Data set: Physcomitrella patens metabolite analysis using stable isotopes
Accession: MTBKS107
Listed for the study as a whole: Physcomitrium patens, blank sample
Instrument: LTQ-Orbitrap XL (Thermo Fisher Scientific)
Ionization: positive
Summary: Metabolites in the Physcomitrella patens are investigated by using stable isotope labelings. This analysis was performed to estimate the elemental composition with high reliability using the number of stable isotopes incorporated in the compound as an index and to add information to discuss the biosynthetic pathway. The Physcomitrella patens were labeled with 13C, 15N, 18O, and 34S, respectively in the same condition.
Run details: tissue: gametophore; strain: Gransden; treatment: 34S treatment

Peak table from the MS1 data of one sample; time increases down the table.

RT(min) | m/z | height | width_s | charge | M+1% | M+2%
21.73 | 707.180 | 2.6e4 | 7 | - | - | -
21.73 | 533.109 | 2.3e4 | 10 | - | - | -
21.73 | 127.039 | 2.2e4 | 10 | - | - | -
21.73 | 432.998 | 2.2e4 | 14 | - | - | -
21.73 | 342.998 | 1.9e4 | 7 | - | - | -
21.73 | 443.027 | 1.9e4 | 9 | - | - | -
21.73 | 203.070 | 1.7e4 | 7 | - | - | -
21.76 | 388.160 | 1.4e5 | 9 | 1 | 21 | -
21.76 | 362.207 | 1.0e5 | 9 | 1 | 27 | -
21.76 | 321.202 | 4.1e4 | 6 | - | - | -
21.76 | 436.053 | 2.3e4 | 9 | - | - | -
21.76 | 478.067 | 1.9e4 | 7 | - | - | -
21.76 | 387.067 | 1.9e4 | 9 | - | - | -
21.82 | 862.345 | 8.9e4 | 8 | 1 | 36 | 68
21.82 | 288.144 | 3.5e4 | 13 | - | - | -
21.82 | 229.118 | 2.1e4 | 8 | - | - | -
21.82 | 574.271 | 1.9e4 | 8 | - | - | -
21.89 | 233.186 | 1.4e5 | 9 | - | - | -
21.89 | 170.118 | 5.6e4 | 9 | - | - | -
21.89 | 357.062 | 2.9e4 | 35 | - | - | -
21.89 | 290.196 | 2.1e4 | 24 | - | - | -
21.93 | 378.649 | 5.6e4 | 25 | 2 | 37 | -
21.93 | 436.182 | 4.6e4 | 15 | - | - | -
21.93 | 652.412 | 2.4e4 | 9 | - | - | -
21.97 | 379.647 | 3.1e4 | 27 | 2 | 50 | -
22.00 | 161.117 | 2.1e4 | 18 | - | - | -
22.04 | 649.251 | 3.5e4 | 11 | 1 | 33 | -
22.04 | 278.046 | 2.2e4 | 38 | - | - | -
22.11 | 373.150 | 1.4e5 | 12 | 1 | 17 | -
22.11 | 463.090 | 1.2e5 | 12 | 1 | 18 | -
22.11 | 409.171 | 9.2e4 | 18 | 1 | 20 | -
22.11 | 147.138 | 8.8e4 | 7 | 1 | 14 | -
22.11 | 454.229 | 6.9e4 | 12 | - | - | -
22.11 | 460.172 | 5.3e4 | 9 | - | - | -
22.11 | 143.107 | 2.5e4 | 18 | - | - | -
22.11 | 355.139 | 2.3e4 | 12 | - | - | -
22.11 | 674.287 | 2.1e4 | 16 | 1 | 40 | -
22.11 | 431.152 | 1.8e4 | 12 | - | - | -
22.15 | 820.381 | 6.0e4 | 9 | 1 | 41 | -
22.15 | 372.649 | 3.9e4 | 14 | - | - | -
22.15 | 495.116 | 2.6e4 | 12 | - | - | -
22.15 | 803.355 | 2.3e4 | 9 | - | - | -
22.15 | 462.082 | 1.9e4 | 9 | - | - | -
22.19 | 355.124 | 3.7e4 | 9 | - | - | -
22.19 | 245.572 | 3.4e4 | 14 | 2 | 19 | -
22.19 | 744.291 | 2.5e4 | 14 | 1 | 43 | 50
22.19 | 373.647 | 2.0e4 | 12 | - | - | -
22.19 | 404.218 | 1.8e4 | 9 | - | - | -
22.19 | 337.113 | 1.7e4 | 9 | - | - | -
22.23 | 318.191 | 6.6e4 | 16 | 1 | 15 | -
22.23 | 577.266 | 5.9e4 | 18 | 1 | 37 | -
22.23 | 652.270 | 5.2e4 | 16 | - | - | -
22.23 | 290.160 | 2.2e4 | 20 | - | - | -
22.23 | 492.244 | 1.9e4 | 12 | - | - | -
22.30 | 127.039 | 2.9e4 | 10 | - | - | -
22.30 | 395.160 | 2.0e4 | 10 | - | - | -
22.34 | 635.271 | 1.3e5 | 20 | 1 | 33 | 6
22.34 | 341.160 | 1.2e5 | 10 | 1 | 18 | -
22.34 | 1200.587 | 8.7e4 | 8 | 1 | 66 | -
22.34 | 422.151 | 8.2e4 | 8 | - | - | -
22.34 | 217.073 | 8.1e4 | 10 | 2 | 19 | -
22.34 | 813.333 | 7.8e4 | 10 | 1 | 38 | -
22.34 | 419.149 | 7.7e4 | 10 | 1 | 21 | -
22.34 | 842.287 | 7.5e4 | 10 | - | - | -
22.34 | 438.234 | 6.7e4 | 10 | 1 | 18 | 13
22.34 | 811.358 | 6.7e4 | 10 | 1 | 44 | -
22.34 | 465.155 | 6.0e4 | 10 | 1 | 20 | -
22.34 | 262.129 | 5.9e4 | 10 | 1 | 10 | -
22.34 | 447.115 | 5.7e4 | 10 | - | - | -
22.34 | 834.434 | 5.1e4 | 10 | - | - | -
22.34 | 1237.479 | 5.0e4 | 10 | 1 | 52 | -
22.34 | 249.061 | 5.0e4 | 13 | - | - | -
22.34 | 129.127 | 4.8e4 | 22 | - | - | -
22.34 | 426.234 | 4.5e4 | 10 | - | - | -
22.34 | 206.066 | 3.7e4 | 8 | - | - | -
22.34 | 414.165 | 3.6e4 | 10 | - | - | -
22.34 | 589.272 | 3.3e4 | 10 | 1 | 17 | -
22.34 | 225.059 | 3.1e4 | 10 | - | - | -
22.34 | 111.117 | 2.8e4 | 10 | - | - | -
22.34 | 307.186 | 2.7e4 | 8 | - | - | -
22.34 | 187.060 | 2.7e4 | 10 | - | - | -
22.34 | 333.191 | 2.2e4 | 10 | - | - | -
22.34 | 433.138 | 2.1e4 | 13 | - | - | -
22.34 | 445.170 | 1.9e4 | 10 | - | - | -
22.37 | 395.199 | 7.9e4 | 12 | 1 | 18 | -
22.37 | 412.231 | 6.5e4 | 12 | 1 | 17 | -
22.37 | 315.180 | 6.4e4 | 10 | - | - | -
22.37 | 614.151 | 6.1e4 | 13 | 1 | 18 | -
22.37 | 412.201 | 5.5e4 | 8 | - | - | -
22.37 | 377.169 | 4.7e4 | 12 | 1 | 21 | -
22.37 | 585.198 | 4.3e4 | 15 | 1 | 22 | -
22.37 | 433.147 | 3.9e4 | 10 | - | - | -
22.37 | 237.149 | 3.8e4 | 10 | - | - | -
22.37 | 395.206 | 3.7e4 | 12 | - | - | -
22.37 | 213.039 | 3.4e4 | 10 | - | - | -
22.37 | 395.170 | 3.4e4 | 10 | - | - | -
22.37 | 412.237 | 3.4e4 | 10 | - | - | -
22.37 | 439.156 | 3.1e4 | 10 | 1 | 26 | -
22.37 | 377.198 | 2.9e4 | 8 | - | - | -
22.37 | 395.212 | 2.8e4 | 8 | - | - | -
